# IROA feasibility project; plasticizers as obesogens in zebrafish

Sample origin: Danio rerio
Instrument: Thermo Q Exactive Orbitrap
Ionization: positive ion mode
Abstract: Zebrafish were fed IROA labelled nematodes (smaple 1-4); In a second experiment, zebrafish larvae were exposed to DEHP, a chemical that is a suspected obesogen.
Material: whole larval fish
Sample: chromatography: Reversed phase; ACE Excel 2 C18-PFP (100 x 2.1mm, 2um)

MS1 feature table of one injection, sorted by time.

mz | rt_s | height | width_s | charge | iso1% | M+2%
82.048 | 2 | 4.2e4 | 2 | - | - | -
140.057 | 3 | 3.1e5 | 1 | - | - | -
121.966 | 4 | 2.1e5 | 1 | - | - | -
136.062 | 4 | 1.8e5 | 1 | - | - | -
88.050 | 4 | 1.4e5 | 1 | - | - | -
125.082 | 4 | 1.2e5 | 1 | - | - | -
338.341 | 4 | 3.1e5 | 1 | - | - | -
155.974 | 4 | 2.4e5 | 1 | - | - | -
156.985 | 4 | 1.5e5 | 1 | - | - | -
184.964 | 4 | 1.4e5 | 1 | - | - | -
165.113 | 4 | 1.1e5 | 1 | - | - | -
199.998 | 4 | 1.1e5 | 1 | - | - | -
120.015 | 4 | 9.5e4 | 2 | - | - | -
130.533 | 4 | 1.9e5 | 1 | - | - | -
143.081 | 4 | 1.7e5 | 1 | - | - | -
119.523 | 4 | 1.4e5 | 1 | - | - | -
125.071 | 4 | 1.2e5 | 1 | - | - | -
70.991 | 4 | 1.1e5 | 1 | - | - | -
302.917 | 4 | 9.6e4 | 1 | - | - | -
285.894 | 4 | 3.1e5 | 1 | - | - | -
131.929 | 4 | 3.1e5 | 1 | - | - | -
122.964 | 4 | 3.0e5 | 1 | - | - | -
91.006 | 4 | 3.0e5 | 1 | - | - | -
91.008 | 4 | 2.9e5 | 1 | - | - | -
92.503 | 4 | 2.5e5 | 1 | - | - | -
113.518 | 4 | 2.2e5 | 1 | - | - | -
138.980 | 4 | 2.0e5 | 1 | - | - | -
201.990 | 4 | 1.9e5 | 1 | - | - | -
213.982 | 4 | 1.6e5 | 1 | - | - | -
79.996 | 4 | 1.6e5 | 1 | - | - | -
72.081 | 4 | 1.6e5 | 1 | - | - | -
318.885 | 4 | 1.5e5 | 1 | - | - | -
104.512 | 4 | 1.5e5 | 1 | - | - | -
226.012 | 4 | 1.5e5 | 1 | - | - | -
88.004 | 4 | 1.4e5 | 1 | - | - | -
132.531 | 4 | 1.4e5 | 1 | - | - | -
116.107 | 4 | 1.3e5 | 1 | - | - | -
96.515 | 4 | 1.3e5 | 2 | - | - | -
117.959 | 4 | 1.3e5 | 2 | - | - | -
117.066 | 4 | 1.2e5 | 1 | - | - | -
117.529 | 4 | 1.2e5 | 1 | - | - | -
128.070 | 4 | 1.2e5 | 1 | - | - | -
97.076 | 4 | 1.1e5 | 1 | - | - | -
96.972 | 4 | 1.0e5 | 1 | - | - | -
133.927 | 4 | 9.9e4 | 1 | - | - | -
228.007 | 4 | 9.0e4 | 1 | - | - | -
130.097 | 4 | 8.7e4 | 1 | - | - | -
87.506 | 4 | 8.6e4 | 1 | - | - | -
170.961 | 4 | 5.5e4 | 1 | - | - | -
127.961 | 4 | 3.6e5 | 1 | - | - | -
157.973 | 4 | 3.5e5 | 1 | - | - | -
259.893 | 4 | 3.4e5 | 1 | - | - | -
185.982 | 4 | 3.2e5 | 1 | - | - | -
163.490 | 4 | 3.2e5 | 1 | - | - | -
96.961 | 4 | 3.1e5 | 1 | - | - | -
114.964 | 4 | 2.9e5 | 1 | - | - | -
300.920 | 4 | 2.9e5 | 1 | - | - | -
152.994 | 4 | 2.9e5 | 1 | - | - | -
78.501 | 4 | 2.9e5 | 1 | - | - | -
326.920 | 4 | 2.7e5 | 1 | - | - | -
119.025 | 4 | 2.5e5 | 1 | - | - | -
138.495 | 4 | 2.5e5 | 1 | - | - | -
86.506 | 4 | 2.5e5 | 1 | - | - | -
193.929 | 4 | 2.4e5 | 1 | - | - | -
234.956 | 4 | 2.4e5 | 1 | - | - | -
145.971 | 4 | 2.3e5 | 1 | - | - | -
142.991 | 4 | 2.2e5 | 1 | - | - | -
329.916 | 4 | 2.1e5 | 1 | - | - | -
160.964 | 4 | 1.8e5 | 1 | - | - | -
147.476 | 4 | 1.8e5 | 1 | - | - | -
129.979 | 4 | 1.6e5 | 1 | - | - | -
246.861 | 4 | 1.6e5 | 1 | - | - | -
230.889 | 4 | 1.6e5 | 1 | - | - | -
330.916 | 4 | 1.4e5 | 1 | - | - | -
99.935 | 4 | 1.4e5 | 1 | - | - | -
196.017 | 4 | 7.1e4 | 1 | - | - | -
135.969 | 4 | 7.0e4 | 1 | - | - | -
190.978 | 4 | 6.6e4 | 1 | - | - | -
83.517 | 4 | 6.3e4 | 1 | - | - | -
118.028 | 4 | 5.5e4 | 1 | - | - | -
147.970 | 4 | 2.9e5 | 1 | - | - | -
130.522 | 4 | 2.6e5 | 2 | - | - | -
119.089 | 4 | 6.2e4 | 34 | - | - | -
86.060 | 4 | 5.9e4 | 29 | - | - | -
190.993 | 4 | 5.4e4 | 12 | - | - | -
115.024 | 4 | 5.4e4 | 1 | - | - | -
131.081 | 5 | 2.4e5 | 1 | - | - | -
149.988 | 5 | 1.4e5 | 1 | - | - | -
156.966 | 5 | 1.3e5 | 9 | - | - | -
167.998 | 5 | 1.2e5 | 2 | - | - | -
128.971 | 5 | 1.1e5 | 3 | - | - | -
75.055 | 5 | 1.1e5 | 6 | - | - | -
128.950 | 5 | 8.4e4 | 8 | - | - | -
129.066 | 5 | 7.1e4 | 12 | - | - | -
116.524 | 5 | 6.9e4 | 2 | - | - | -
276.896 | 5 | 6.8e4 | 1 | - | - | -
152.477 | 5 | 4.8e4 | 1 | - | - | -
119.514 | 5 | 4.1e4 | 2 | - | - | -
119.013 | 5 | 3.0e5 | 2 | - | - | -
195.993 | 5 | 1.4e5 | 5 | - | - | -
